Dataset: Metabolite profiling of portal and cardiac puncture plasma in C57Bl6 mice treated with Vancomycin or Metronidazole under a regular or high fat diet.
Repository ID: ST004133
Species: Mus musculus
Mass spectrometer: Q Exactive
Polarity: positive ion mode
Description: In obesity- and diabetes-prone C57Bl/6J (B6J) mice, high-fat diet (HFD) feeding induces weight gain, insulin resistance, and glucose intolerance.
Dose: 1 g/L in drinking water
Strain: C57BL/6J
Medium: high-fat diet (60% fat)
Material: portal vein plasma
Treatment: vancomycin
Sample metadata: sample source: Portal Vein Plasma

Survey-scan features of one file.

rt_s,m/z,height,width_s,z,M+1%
201,669.174,1.0e7,11,1,41
203,671.172,3.5e6,11,1,38
203,124.086,3.9e6,6,-,-
208,124.086,3.0e6,4,-,-
214,159.050,7.6e6,7,1,5
217,123.055,9.4e6,1,-,-
218,159.050,7.9e6,7,-,-
223,123.055,4.8e7,11,1,6
230,151.096,4.4e6,9,1,7
235,151.096,4.5e6,6,-,-
243,250.092,3.9e6,13,1,11
245,90.054,3.0e6,1,-,-
246,90.054,1.4e7,4,-,-
247,133.060,6.0e7,2,-,-
249,90.054,1.4e7,5,1,3
249,133.060,7.9e7,2,1,0
249,115.050,5.0e7,7,1,0
250,134.063,3.9e6,7,1,16
250,479.830,3.1e6,10,1,9
251,475.834,1.1e7,10,1,9
251,473.836,3.7e6,10,1,9
254,141.017,3.8e6,6,-,-
256,245.075,6.1e6,11,1,10
257,195.122,7.5e6,11,-,-
258,153.065,7.5e6,7,1,7
268,93.036,3.5e6,3,1,3
269,93.036,3.4e6,2,1,3
272,74.096,3.0e6,4,1,5
280,79.021,1.7e7,1,-,-
280,244.062,3.1e6,24,1,11
281,81.016,5.6e7,1,-,-
281,157.034,2.5e7,1,-,-
282,157.034,1.1e8,1,-,-
282,480.275,5.6e7,2,1,27
282,533.322,4.7e7,3,1,29
282,498.285,2.5e7,3,1,28
282,516.296,1.9e7,3,1,31
282,464.280,1.1e7,3,1,26
282,462.264,6.8e6,2,1,27
282,517.327,4.1e6,3,1,39
282,79.021,1.8e9,2,-,-
282,80.020,1.8e7,2,-,-
283,594.309,3.9e6,3,1,35
284,79.021,2.8e9,3,-,-
284,157.034,2.1e8,1,-,-
284,81.025,6.3e6,2,-,-
284,80.020,2.7e7,2,-,-
285,79.021,3.3e9,2,-,-
285,74.096,4.0e6,7,-,-
286,158.034,5.1e6,7,-,-
286,79.021,3.6e9,2,1,0
286,157.034,3.0e8,5,1,5
286,80.024,8.0e7,11,-,-
286,80.020,3.1e7,3,-,-
288,79.021,3.3e9,2,-,-
288,81.017,1.7e8,1,1,2
289,79.026,3.8e6,3,-,-
289,120.047,4.3e6,16,-,-
291,203.052,1.7e7,7,1,8
291,79.021,2.9e9,4,-,-
292,80.020,2.2e7,1,-,-
292,81.017,1.2e8,2,-,-
293,79.021,2.1e9,1,-,-
294,79.021,1.6e9,1,-,-
294,198.096,2.4e7,10,-,-
294,137.045,9.3e6,5,1,7
294,180.086,9.3e6,9,1,6
294,145.049,3.0e6,9,-,-
297,498.285,2.4e7,4,1,30
297,516.296,2.3e7,4,1,32
297,462.264,1.9e7,4,1,27
297,79.021,8.2e8,2,-,-
298,533.323,8.0e7,4,1,30
298,480.275,2.4e7,4,1,29
298,80.020,7.6e6,2,-,-
299,79.021,7.2e8,1,-,-
299,79.021,7.0e8,2,-,-
299,80.020,5.0e6,4,-,-
300,153.065,4.2e7,4,1,8
300,203.052,1.0e7,3,1,7
300,627.530,1.8e7,4,1,46
302,79.021,4.2e8,1,-,-
302,81.017,2.1e7,2,-,-
303,599.500,3.3e6,3,1,47
303,80.020,3.2e6,2,-,-
304,81.017,1.7e7,1,-,-
304,79.021,3.8e8,3,-,-
305,603.531,3.0e6,3,1,42
305,79.021,2.9e8,1,-,-
307,81.017,1.3e7,1,-,-
307,79.021,2.6e8,1,-,-
308,79.021,2.3e8,1,-,-
309,79.021,2.3e8,3,-,-
310,81.017,9.6e6,1,-,-
310,203.052,6.2e6,6,1,6
311,79.021,1.8e8,3,-,-
314,257.073,3.1e6,7,1,9
316,79.021,1.4e8,2,-,-
318,79.021,1.1e8,1,-,-
319,79.021,1.1e8,3,-,-
321,79.021,1.0e8,1,-,-
322,81.017,5.0e6,1,-,-
324,79.021,8.8e7,2,-,-
325,79.021,8.1e7,1,-,-
325,81.017,4.2e6,3,-,-
326,79.021,8.2e7,4,-,-
327,201.983,7.8e6,5,1,3
329,81.017,3.4e6,9,-,-
330,79.021,6.1e7,1,1,2
330,776.552,6.5e6,3,1,48
331,752.552,4.8e6,3,1,44
332,79.021,5.7e7,2,1,2
332,748.520,7.2e6,3,1,47
333,724.522,4.3e6,3,1,45
333,79.021,5.3e7,2,1,0
334,778.567,3.4e6,3,1,51
334,326.376,2.0e7,4,1,23
335,768.547,7.9e6,3,1,46
335,385.086,3.1e6,4,1,17
335,764.515,6.7e6,3,1,49
336,740.517,3.9e6,3,1,44
337,360.360,5.4e6,3,1,25
337,298.345,6.2e6,3,1,22
339,744.548,7.0e6,3,1,44
339,79.021,4.5e7,3,1,0
340,332.328,2.4e7,4,1,25
343,304.298,4.7e6,4,1,21
343,79.021,4.5e7,2,-,-
345,74.096,3.1e6,3,-,-
345,79.021,4.3e7,3,-,-
348,79.021,4.0e7,3,1,0
348,494.209,1.8e7,9,1,27
348,74.096,3.3e6,4,-,-
350,79.021,3.7e7,2,-,-
351,130.158,3.3e6,3,-,-
352,139.049,3.2e6,3,1,6
354,130.158,3.5e6,3,-,-
354,79.021,3.3e7,3,1,0
354,74.096,3.9e6,1,-,-
357,79.021,3.0e7,3,1,0
357,214.252,2.2e7,3,1,14
358,309.055,9.7e6,4,1,10
359,372.345,3.2e6,3,1,23
361,74.096,4.1e6,2,-,-
361,244.091,4.7e6,4,1,10
361,112.050,3.9e6,4,1,5
362,266.073,3.5e6,3,1,11
362,130.158,5.3e7,1,-,-
363,387.081,1.9e8,3,1,18
364,130.158,1.2e8,3,1,9
365,203.138,9.8e6,4,1,10
366,74.096,4.4e6,4,-,-
367,79.021,2.5e7,4,1,2
367,74.096,4.6e6,2,1,5
368,112.050,4.0e6,4,1,4
368,455.186,3.8e6,3,1,20
368,79.021,2.3e7,6,1,0
369,74.096,4.5e6,1,-,-
370,74.096,5.2e6,3,-,-
371,74.096,4.6e6,3,-,-
372,204.056,1.0e7,1,-,-
373,543.237,5.6e6,3,1,31
373,121.087,3.9e6,2,-,-
374,187.021,9.6e7,4,1,9
374,104.061,1.9e7,4,1,10
374,245.074,1.6e8,5,1,10
374,103.053,5.0e6,3,-,-
375,204.048,7.0e9,4,1,8
375,167.015,4.2e6,5,-,-
375,228.048,3.8e7,4,1,9
375,222.058,7.0e6,3,1,11
375,121.087,5.9e6,2,-,-
376,329.061,1.5e8,3,1,10
376,230.083,4.2e6,2,-,-
376,579.089,5.6e6,3,1,33
377,704.101,5.4e6,3,1,30
377,128.017,1.2e7,2,-,-
378,126.021,2.9e8,4,1,2
378,251.035,4.2e7,3,1,4
378,501.063,5.0e6,3,1,11
378,167.048,3.4e6,3,-,-
378,376.049,3.2e6,3,-,-
378,626.076,3.2e6,2,1,19
378,148.003,9.5e6,5,-,-
378,135.080,8.0e6,2,1,11
379,152.106,3.1e6,3,1,10
379,135.080,8.1e6,2,1,11
380,216.068,5.0e6,3,1,10
381,79.021,1.8e7,2,-,-
381,74.096,5.7e6,2,1,6
382,79.021,1.7e7,5,-,-
382,74.096,5.4e6,3,-,-
383,526.290,4.6e6,3,1,29
384,482.321,9.1e6,3,1,25
384,502.290,5.9e6,3,1,27
385,202.052,1.9e8,5,1,8
385,243.078,1.2e7,4,1,11
385,403.096,9.6e6,4,1,16
385,185.026,5.9e6,4,1,9
385,74.096,5.0e6,1,-,-
385,413.284,3.0e7,3,1,20
386,480.306,3.8e6,3,1,24
386,79.021,1.5e7,3,-,-
386,74.096,5.5e6,2,-,-
387,478.290,4.6e6,3,1,26
387,397.289,7.3e6,3,1,22
388,454.290,7.6e6,3,1,24
389,309.179,2.8e8,3,1,18
389,331.160,1.3e7,3,1,16
389,79.021,1.4e7,3,-,-
390,427.300,2.0e8,6,1,23
392,79.021,1.2e7,6,-,-
392,74.096,6.1e6,6,-,-
394,114.066,5.1e7,2,-,-
394,445.310,2.1e7,4,1,21
395,790.567,3.3e6,3,1,52
395,354.182,4.3e6,3,1,18
396,766.568,5.1e6,3,1,49
399,205.096,2.2e7,3,1,12
399,188.070,1.1e7,3,1,12
400,86.950,5.5e6,1,-,-
400,782.563,1.7e8,3,1,49
400,86.950,6.2e6,3,-,-
400,86.948,4.9e6,2,-,-
400,87.061,3.0e6,2,-,-
400,780.547,4.3e6,3,1,47
401,79.021,6.6e6,6,-,-
401,768.583,4.9e6,3,1,48
401,87.396,4.4e6,1,-,-
402,784.576,5.4e7,4,1,46
402,786.593,2.1e8,3,1,48
402,87.397,6.0e6,4,-,-
402,429.316,4.6e6,3,1,24
402,87.509,3.5e6,3,-,-
403,87.398,7.5e6,3,-,-
403,84.282,4.6e6,1,-,-
403,772.578,4.5e6,4,1,48
404,79.021,5.9e6,2,-,-
405,84.283,1.1e7,2,-,-
405,84.282,8.2e6,2,-,-
405,756.547,6.3e6,6,1,47
405,84.393,3.6e6,3,-,-
405,758.562,3.0e8,5,1,46
405,84.395,5.2e6,3,-,-
407,762.588,1.2e7,6,1,36
407,84.395,4.4e6,2,-,-
407,732.548,8.8e6,3,1,45
407,746.600,5.0e6,3,1,45
408,734.564,3.5e7,3,1,44
408,158.092,4.1e6,3,1,7
409,79.021,7.4e6,4,-,-
411,74.096,8.2e6,3,-,-
411,120.080,1.7e7,3,1,8
411,166.085,7.7e7,3,1,9
412,174.136,3.8e7,3,1,9
412,79.021,7.9e6,4,1,3
412,128.130,5.6e6,2,1,7
412,173.129,3.9e6,2,-,-
413,74.096,1.1e7,3,-,-
414,79.021,6.9e6,1,-,-
414,74.096,1.1e7,1,-,-
415,74.096,1.3e7,2,-,-
416,171.148,1.2e8,1,-,-
417,79.021,8.1e6,3,-,-
418,193.130,9.4e7,5,-,-
418,182.080,2.7e7,3,1,10
418,165.054,4.2e6,3,1,11
419,171.148,4.2e8,2,1,10
419,194.133,9.4e6,5,1,4
419,72.080,3.2e6,2,1,6
419,363.270,2.4e7,5,1,19
419,341.289,4.4e6,3,1,17
421,79.021,7.5e6,3,-,-
422,74.096,1.4e7,2,-,-
422,79.021,6.8e6,1,-,-
423,74.096,1.4e7,2,1,0
425,86.096,1.7e7,1,1,6
426,132.101,1.2e8,4,1,7
426,86.096,2.0e7,2,1,5
426,176.065,4.6e6,4,1,6
427,79.021,6.5e6,2,-,-
428,74.096,1.9e7,2,1,0
428,79.021,6.0e6,1,-,-
429,150.057,7.8e6,1,-,-
429,74.096,1.8e7,6,1,5
429,79.021,6.1e6,2,-,-
430,785.646,6.4e6,5,1,49
431,150.058,2.7e7,3,1,5
431,133.031,4.4e6,4,1,5
432,284.242,7.9e6,3,1,15
433,787.661,5.3e6,6,1,48
433,133.104,4.3e6,2,1,7
433,759.630,3.3e6,5,1,47
433,132.101,7.1e7,3,-,-
433,86.096,1.4e7,2,1,5
434,176.065,3.6e6,3,1,7
434,86.096,1.5e7,2,1,5
435,731.600,5.0e6,5,1,45
435,74.096,9.5e6,1,-,-
435,133.104,4.0e6,2,-,-
436,74.096,1.1e7,3,-,-
436,86.096,3.4e6,1,-,-
437,79.021,5.7e6,4,-,-
439,703.569,4.0e7,4,1,44
439,701.553,5.9e6,4,1,46
440,79.021,5.2e6,1,-,-
440,689.553,3.1e6,3,1,41
441,158.963,6.8e6,1,-,-
441,74.096,9.4e6,1,-,-
442,725.551,5.2e6,7,1,47
444,158.963,7.9e7,3,-,-
444,430.911,4.3e7,7,1,7
444,498.898,2.5e7,7,1,8
444,566.885,1.6e7,7,-,-
444,702.857,1.1e7,7,1,13
444,770.844,8.9e6,6,1,14
445,228.954,3.6e6,7,1,4
446,226.950,2.8e8,7,1,3
446,90.976,1.2e8,6,-,-
446,158.963,8.2e7,3,1,2
446,362.923,4.6e7,7,-,-
446,294.937,2.5e7,7,1,5
446,634.871,1.2e7,7,-,-
447,74.096,4.3e6,1,-,-
448,79.021,3.6e6,3,-,-
449,90.976,9.6e7,2,-,-
449,74.096,8.7e6,2,-,-
449,74.096,9.7e6,1,-,-
450,74.096,1.2e7,2,-,-
450,79.021,5.0e6,5,-,-
451,298.023,7.9e6,3,1,7
451,72.080,5.8e6,1,-,-
452,72.080,9.5e6,2,1,6
452,162.049,3.1e7,3,1,5
453,118.086,6.8e7,3,1,6
453,80.131,3.4e6,2,-,-
453,126.136,1.9e7,3,1,6
453,72.080,1.0e7,3,-,-
453,170.099,4.9e6,3,1,6
454,80.131,3.7e6,2,1,4
455,74.096,1.1e7,4,-,-
455,104.106,1.0e7,2,1,6
455,590.318,4.1e6,4,1,36
456,380.188,4.7e6,4,1,16
456,358.206,7.0e7,4,1,15
456,568.336,1.4e7,4,1,33
456,164.929,3.3e6,2,-,-
457,79.021,5.2e6,3,-,-
457,74.096,1.1e7,6,-,-
457,142.947,5.2e6,5,-,-
457,79.021,5.1e6,2,-,-
459,544.337,3.1e7,4,1,31
459,566.318,4.6e6,3,1,31
460,522.353,1.7e7,3,1,30
460,79.021,5.1e6,5,-,-
460,104.106,1.2e7,2,-,-
461,122.924,2.3e7,1,-,-
462,212.851,3.1e6,4,-,-
462,190.911,3.0e6,5,1,3
462,74.096,5.0e6,2,-,-
462,274.871,7.6e6,4,1,4
462,122.924,5.9e7,3,1,1
462,290.845,2.2e7,3,1,4
462,206.885,2.0e7,3,1,2
462,606.292,5.3e6,4,1,35
463,104.106,2.4e7,5,1,0
464,646.283,6.3e6,3,1,33
464,562.323,6.3e7,4,1,29
464,524.368,1.2e8,5,1,28
465,79.021,4.4e6,1,-,-
465,120.065,1.2e7,2,-,-
465,148.060,5.8e6,1,-,-
465,582.292,1.8e7,4,1,32
465,195.976,5.3e6,3,1,6
466,544.337,4.4e7,4,1,30
466,546.352,7.0e6,4,1,30
466,74.096,5.9e6,1,-,-
467,560.308,1.8e7,3,1,28
467,120.065,1.5e7,2,1,4
467,148.060,8.3e6,2,1,6
467,522.353,5.6e7,3,1,30
467,74.096,7.3e6,1,-,-
467,510.353,4.7e6,3,1,31
468,74.096,7.4e6,3,-,-
469,558.292,1.7e7,4,1,28
469,542.319,1.0e7,4,1,29
469,106.049,6.7e6,2,-,-
470,520.337,1.7e8,4,1,29
470,534.293,2.1e7,5,1,26
470,106.049,7.9e6,3,1,4
471,496.337,2.8e8,4,1,27
471,519.323,4.9e6,5,-,-
471,79.021,4.8e6,2,-,-
472,518.319,1.8e7,5,-,-
473,74.096,9.9e6,3,-,-
474,104.106,9.4e6,3,-,-
474,494.321,5.8e6,5,1,26
474,79.021,5.1e6,4,-,-
475,74.096,1.0e7,4,-,-
475,90.054,7.2e6,1,-,-
